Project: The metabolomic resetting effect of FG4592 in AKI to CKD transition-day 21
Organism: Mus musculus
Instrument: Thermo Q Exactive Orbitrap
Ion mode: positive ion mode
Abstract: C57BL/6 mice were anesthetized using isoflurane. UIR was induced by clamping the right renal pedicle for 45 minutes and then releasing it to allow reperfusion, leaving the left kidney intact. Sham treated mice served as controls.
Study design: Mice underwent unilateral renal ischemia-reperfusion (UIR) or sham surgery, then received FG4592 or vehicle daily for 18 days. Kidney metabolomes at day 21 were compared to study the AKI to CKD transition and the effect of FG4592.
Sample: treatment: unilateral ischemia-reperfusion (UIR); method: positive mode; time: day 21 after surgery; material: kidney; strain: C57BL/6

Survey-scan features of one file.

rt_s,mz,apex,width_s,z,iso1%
80,446.9,1.6e6,4,-,-
80,194.0,1.4e6,7,-,-
80,176.1,1.3e6,10,-,-
80,240.2,9.0e5,5,-,-
80,138.0,6.5e5,5,-,-
80,255.1,6.0e5,7,-,-
80,362.9,5.8e5,4,-,-
80,504.0,2.4e5,8,-,-
81,107.0,2.9e6,5,-,-
81,358.8,2.0e6,4,-,-
81,232.0,1.7e6,8,-,-
81,442.9,1.3e6,5,-,-
81,157.1,1.2e6,5,-,-
81,212.1,1.1e6,7,-,-
81,208.9,1.1e6,5,-,-
81,218.0,9.4e5,5,-,-
81,368.0,8.4e5,5,-,-
81,84.9,7.5e5,7,-,-
81,212.1,6.9e5,5,-,-
81,233.1,5.7e5,4,-,-
81,300.0,4.6e5,5,-,-
81,590.9,4.4e5,4,-,-
81,632.9,3.9e5,8,-,-
81,384.0,3.4e5,5,-,-
81,458.9,2.0e5,5,-,-
82,170.1,2.7e6,8,-,-
82,178.1,1.9e6,9,-,-
82,162.1,1.6e6,4,-,-
82,106.0,1.1e6,9,-,-
82,136.0,9.2e5,20,-,-
82,264.1,8.1e5,5,-,-
82,180.1,7.3e5,5,-,-
82,247.1,3.2e5,7,-,-
83,223.1,2.1e6,5,-,-
83,171.1,1.5e6,5,-,-
83,188.1,1.4e6,5,-,-
83,150.0,1.3e6,4,-,-
83,405.1,1.3e6,7,-,-
83,237.2,9.5e5,6,-,-
83,220.1,7.9e5,5,-,-
83,199.2,7.1e5,6,-,-
83,169.1,3.8e5,6,-,-
83,237.2,2.9e5,4,-,-
85,533.1,2.9e6,9,-,-
85,203.1,2.9e6,4,-,-
85,325.1,2.6e6,8,-,-
85,332.1,2.4e6,4,-,-
85,389.1,2.2e6,5,-,-
85,392.1,2.1e6,4,-,-
85,194.1,1.9e6,5,-,-
85,403.1,1.9e6,5,-,-
85,87.1,1.7e6,5,-,-
85,332.2,1.5e6,4,-,-
85,219.1,1.2e6,4,-,-
85,123.1,1.1e6,8,-,-
85,164.0,1.0e6,5,-,-
85,219.0,6.7e5,8,-,-
85,138.1,5.9e5,9,-,-
85,331.3,5.4e5,11,-,-
85,140.1,4.4e5,9,-,-
86,376.1,3.0e6,3,-,-
86,127.0,2.7e6,4,-,-
86,221.1,2.6e6,5,1,25
86,367.1,2.3e6,6,-,-
86,263.2,2.2e6,5,1,18
86,481.0,1.6e6,9,-,-
86,222.0,1.4e6,5,-,-
86,206.1,1.1e6,5,-,-
86,767.0,1.0e6,7,-,-
86,144.1,9.0e5,7,-,-
86,125.0,8.3e5,6,-,-
86,539.0,7.8e5,3,-,-
86,398.0,7.0e5,3,-,-
86,92.7,6.7e5,8,-,-
86,523.0,6.4e5,5,-,-
86,287.1,5.9e5,9,-,-
86,138.6,5.1e5,5,-,-
86,83.1,4.7e5,42,-,-
86,378.1,4.2e5,8,-,-
87,118.1,2.0e6,6,-,-
87,101.1,1.8e6,8,-,-
87,205.1,1.8e6,7,-,-
87,234.1,1.2e6,4,-,-
87,234.1,1.1e6,6,-,-
87,522.1,1.0e6,3,-,-
87,307.2,1.0e6,6,-,-
87,457.2,9.7e5,8,-,-
87,108.0,5.5e5,4,-,-
87,340.1,4.3e5,12,-,-
87,92.7,3.1e5,15,-,-
88,190.1,2.6e6,7,-,-
88,407.1,2.3e6,3,-,-
88,245.1,2.3e6,8,-,-
88,282.1,2.1e6,4,-,-
88,421.1,2.0e6,3,-,-
88,171.1,1.6e6,9,-,-
88,277.1,1.5e6,4,-,-
88,221.1,1.4e6,6,-,-
88,413.1,1.4e6,4,-,-
88,232.1,8.7e5,3,-,-
88,171.1,8.5e5,7,-,-
88,471.1,6.3e5,4,-,-
88,172.1,6.2e5,8,-,-
88,208.1,6.2e5,4,-,-
88,429.1,4.5e5,7,-,-
88,121.1,4.0e5,11,-,-
88,779.4,1.8e5,16,-,-
89,408.1,2.5e6,4,-,-
89,204.1,2.2e6,5,-,-
89,185.1,2.0e6,8,-,-
89,191.1,1.7e6,5,-,-
89,391.2,1.7e6,3,-,-
89,166.1,1.7e6,7,1,21
89,276.1,1.5e6,5,-,-
89,160.1,1.5e6,7,-,-
89,326.0,1.4e6,6,-,-
89,309.1,1.4e6,9,-,-
89,575.1,1.3e6,7,-,-
89,131.0,1.2e6,6,-,-
89,291.1,1.0e6,5,-,-
89,98.1,5.3e5,8,-,-
89,260.1,5.1e5,7,-,-
89,131.0,5.0e5,4,-,-
89,107.1,4.1e5,11,-,-
90,166.1,2.3e6,5,1,15
90,160.1,2.2e6,9,-,-
90,113.0,2.0e6,7,-,-
90,152.1,1.9e6,8,-,-
90,323.1,1.8e6,5,-,-
90,117.0,1.8e6,6,-,-
90,172.1,1.7e6,5,-,-
90,170.0,1.2e6,5,-,-
90,310.1,1.0e6,4,-,-
90,237.2,9.7e5,4,-,-
90,124.0,9.1e5,13,-,-
90,163.1,9.0e5,6,-,-
90,85.0,8.9e5,7,-,-
90,225.0,8.2e5,6,-,-
90,109.0,7.0e5,10,-,-
90,136.1,6.8e5,12,-,-
90,198.1,4.2e5,6,-,-
90,273.1,3.3e5,7,-,-
90,183.1,3.3e5,6,-,-
90,142.0,3.2e5,22,-,-
92,258.1,2.3e6,5,-,-
92,106.1,2.2e6,6,-,-
92,143.0,1.9e6,58,-,-
92,240.1,1.6e6,7,-,-
92,203.1,1.6e6,6,-,-
92,308.1,8.0e5,5,-,-
92,198.1,7.8e5,6,-,-
92,174.1,7.0e5,4,-,-
92,193.0,4.8e5,27,-,-
92,219.1,4.6e5,7,-,-
92,97.0,4.0e5,4,-,-
92,482.2,3.6e5,8,-,-
92,275.1,2.8e5,9,-,-
92,125.1,2.5e5,12,-,-
92,154.1,2.3e5,6,-,-
92,197.0,2.2e5,12,-,-
93,264.1,2.9e6,7,-,-
93,128.1,2.6e6,18,-,-
93,342.1,2.0e6,5,-,-
93,266.1,1.9e6,7,-,-
93,247.1,1.0e6,5,-,-
93,296.1,9.8e5,6,-,-
93,290.1,9.6e5,5,-,-
93,370.1,5.8e5,5,-,-
93,348.1,5.6e5,7,-,-
93,103.0,5.5e5,10,-,-
93,142.1,4.5e5,31,-,-
93,249.1,3.9e5,6,-,-
93,248.1,3.6e5,7,-,-
93,348.1,1.9e5,10,-,-
93,182.1,1.9e5,5,-,-
94,138.1,2.1e6,7,-,-
94,189.1,1.5e6,4,-,-
94,191.1,9.2e5,4,-,-
94,219.2,9.1e5,6,-,-
94,153.0,6.7e5,22,-,-
94,154.0,6.3e5,11,-,-
94,155.0,5.9e5,7,-,-
94,160.1,5.7e5,7,-,-
94,562.2,5.6e5,6,-,-
94,246.1,5.1e5,9,-,-
94,278.1,4.8e5,6,-,-
94,223.1,4.0e5,8,-,-
94,206.1,3.8e5,6,-,-
94,154.0,2.9e5,10,-,-
94,252.2,2.6e5,13,-,-
94,305.1,2.0e5,6,-,-
96,137.0,2.9e6,19,-,-
96,179.0,2.7e6,6,1,15
96,371.1,2.5e6,7,-,-
96,196.1,2.0e6,6,-,-
96,202.1,1.6e6,6,-,-
96,274.1,1.6e6,9,1,22
96,175.1,1.4e6,4,-,-
96,254.1,1.3e6,10,-,-
96,158.1,8.9e5,4,-,-
96,129.1,8.1e5,30,-,-
96,248.1,6.4e5,10,-,-
96,157.1,6.2e5,6,-,-
96,210.1,5.7e5,11,-,-
96,708.3,5.1e5,4,-,-
96,247.1,3.5e5,4,-,-
96,93.1,3.4e5,18,-,-
96,109.1,3.0e5,10,-,-
97,394.2,2.6e6,8,1,32
97,199.1,2.3e6,6,-,-
97,433.1,1.8e6,7,-,-
97,276.1,1.5e6,7,-,-
97,274.1,1.4e6,10,1,25
97,302.1,1.2e6,10,-,-
97,247.1,5.9e5,7,-,-
97,306.1,5.7e5,6,-,-
97,157.1,4.3e5,9,-,-
97,155.1,3.1e5,11,-,-
97,546.2,3.1e5,10,-,-
97,141.0,1.6e5,30,-,-
99,126.0,2.3e6,11,-,-
99,152.1,2.1e6,6,-,-
99,186.1,1.6e6,8,-,-
99,307.2,1.3e6,6,-,-
99,222.1,1.3e6,10,-,-
99,251.2,8.1e5,6,-,-
99,415.0,8.0e5,7,-,-
99,161.1,7.1e5,6,-,-
99,98.1,6.8e5,10,-,-
99,337.1,6.1e5,10,-,-
99,88.0,5.4e5,54,-,-
99,142.1,4.9e5,15,-,-
99,385.1,4.6e5,4,-,-
99,244.1,3.8e5,6,-,-
99,214.1,2.7e5,8,-,-
100,202.1,2.3e6,6,-,-
100,246.1,1.4e6,11,-,-
100,321.2,1.1e6,8,-,-
100,222.1,8.9e5,4,-,-
100,365.2,8.8e5,4,-,-
100,111.1,8.7e5,7,-,-
100,163.1,8.3e5,4,-,-
100,224.1,8.1e5,8,-,-
100,263.1,8.1e5,14,-,-
100,173.1,5.5e5,8,-,-
100,178.1,5.4e5,6,-,-
100,224.1,5.4e5,21,-,-
100,331.3,5.2e5,198,-,-
100,215.1,5.1e5,6,-,-
100,158.1,5.1e5,7,-,-
100,317.1,3.5e5,11,-,-
100,170.1,3.2e5,22,-,-
100,111.0,3.0e5,6,-,-
101,120.1,2.2e6,6,-,-
101,144.1,2.1e6,13,-,-
101,126.1,2.0e6,25,-,-
101,186.1,8.5e5,6,-,-
101,276.1,6.4e5,10,-,-
101,147.1,6.2e5,7,-,-
101,173.1,5.8e5,6,-,-
101,112.1,5.5e5,21,-,-
101,257.1,4.6e5,8,-,-
101,171.1,4.6e5,11,-,-
101,277.2,4.4e5,11,-,-
101,137.1,3.8e5,6,-,-
101,185.1,3.5e5,10,-,-
101,667.2,3.1e5,6,-,-
101,193.9,2.7e5,20,-,-
101,211.9,2.3e5,17,-,-
101,139.1,1.8e5,7,-,-
103,189.1,2.3e6,6,-,-
103,204.1,2.0e6,11,-,-
103,88.0,1.9e6,8,-,-
103,171.1,1.6e6,8,1,17
103,126.0,1.4e6,13,-,-
103,324.1,1.2e6,7,1,27
103,198.1,1.1e6,6,-,-
103,199.2,9.8e5,11,-,-
103,306.0,9.7e5,6,-,-
103,139.1,8.8e5,6,-,-
103,263.2,7.9e5,8,-,-
103,287.2,3.4e5,6,-,-
103,287.1,2.6e5,27,-,-
103,182.1,2.5e5,16,-,-
104,205.1,2.3e6,6,-,-
104,150.0,2.0e6,21,-,-
104,141.1,1.8e6,4,-,-
104,359.2,1.6e6,6,1,16
104,229.1,1.3e6,4,-,-
104,156.1,1.2e6,4,-,-
104,174.1,9.9e5,6,-,-
104,238.0,9.7e5,6,-,-
104,198.1,9.1e5,4,-,-
104,129.1,7.8e5,14,-,-
104,187.1,6.4e5,9,-,-
104,158.1,6.3e5,20,-,-
104,110.1,5.4e5,36,-,-
104,208.1,4.7e5,7,-,-
104,153.1,4.1e5,16,-,-
104,224.1,3.9e5,10,-,-
104,233.1,3.1e5,14,-,-
104,289.2,2.9e5,7,-,-
104,122.1,2.8e5,32,-,-
104,122.1,2.2e5,22,-,-
106,176.2,2.8e6,5,1,21
106,278.1,2.7e6,9,-,-
106,148.1,1.8e6,6,1,11
106,159.0,1.5e6,25,-,-
106,119.0,1.3e6,6,-,-
106,220.1,6.5e5,7,-,-
106,134.0,6.0e5,13,-,-
106,139.1,1.7e5,17,-,-
107,146.0,2.3e6,7,-,-
107,260.1,2.3e6,6,-,-
107,205.1,2.3e6,6,-,-
107,173.1,1.8e6,6,1,22
107,164.0,1.7e6,4,-,-
107,292.1,1.6e6,6,-,-
107,148.1,1.6e6,6,1,12
107,158.0,7.4e5,6,-,-
107,320.1,6.3e5,7,-,-
107,274.1,6.1e5,7,-,-
107,195.1,5.0e5,9,-,-
107,140.1,4.8e5,9,-,-
107,216.1,4.5e5,9,-,-
107,212.1,3.0e5,7,-,-
107,228.1,2.4e5,7,-,-
107,294.1,1.8e5,14,-,-
109,141.1,3.0e6,6,-,-
109,137.0,2.9e6,12,-,-
109,249.1,2.9e6,6,-,-
109,128.1,2.0e6,12,-,-
109,185.1,1.7e6,7,-,-
109,160.1,1.4e6,6,-,-
109,148.0,1.3e6,6,1,15
109,114.1,1.3e6,29,1,16
109,262.1,1.2e6,4,-,-
109,203.1,1.2e6,10,-,-
109,218.1,1.2e6,7,1,19
109,223.0,8.7e5,6,-,-
109,114.1,7.5e5,12,-,-
109,203.1,7.4e5,6,-,-
109,95.1,6.0e5,4,-,-
109,241.0,5.2e5,7,-,-
109,157.1,5.1e5,7,-,-
109,291.0,4.9e5,10,-,-
109,173.0,4.4e5,16,-,-
109,148.1,4.3e5,13,-,-
109,200.1,3.3e5,6,-,-
109,145.1,2.6e5,14,-,-
109,202.1,2.1e5,16,-,-
109,200.1,1.9e5,16,-,-
110,130.1,9.9e5,12,1,11
110,173.0,5.8e5,13,-,-
110,99.1,4.1e5,29,-,-
110,140.1,3.9e5,9,-,-
110,117.1,2.2e5,23,-,-
110,211.1,2.1e5,26,-,-
110,222.1,2.0e5,19,-,-
110,187.0,1.9e5,22,-,-
112,120.1,1.8e6,16,-,-
112,148.1,1.2e6,6,1,16
112,223.1,5.8e5,20,-,-
112,203.1,4.4e5,9,-,-
112,325.2,2.9e5,10,-,-
112,99.5,2.8e5,32,-,-
112,179.1,2.3e5,27,-,-
113,137.0,2.7e6,10,-,-
113,313.0,9.9e5,15,-,-
113,160.0,7.9e5,25,-,-
113,204.1,4.8e5,7,-,-
113,301.1,4.7e5,26,-,-
113,143.1,2.8e5,14,-,-
113,167.1,2.7e5,14,-,-
113,100.1,1.6e5,12,-,-
114,204.1,2.7e6,9,1,13
114,140.1,5.2e5,9,-,-
114,201.0,3.3e5,23,-,-
116,128.1,1.5e6,19,-,-
116,148.1,1.4e6,16,-,-
116,190.1,1.0e6,6,-,-
116,114.1,1.0e6,6,-,-
116,170.1,7.9e5,7,-,-
116,201.1,6.7e5,9,-,-
116,155.1,4.6e5,10,-,-
116,278.0,4.0e5,7,-,-
116,200.1,2.8e5,9,-,-
116,278.1,2.6e5,7,-,-
116,242.6,2.5e5,7,-,-
116,143.1,2.2e5,10,-,-
116,163.1,1.7e5,40,-,-
117,174.1,2.9e6,6,-,-
117,101.1,1.8e6,17,-,-
117,172.1,1.7e6,6,1,8
117,190.1,1.5e6,5,-,-
117,172.1,1.2e6,13,1,12
117,199.2,1.1e6,13,1,18
117,111.1,9.8e5,20,-,-
117,256.1,9.6e5,5,-,-
117,231.1,7.2e5,6,-,-
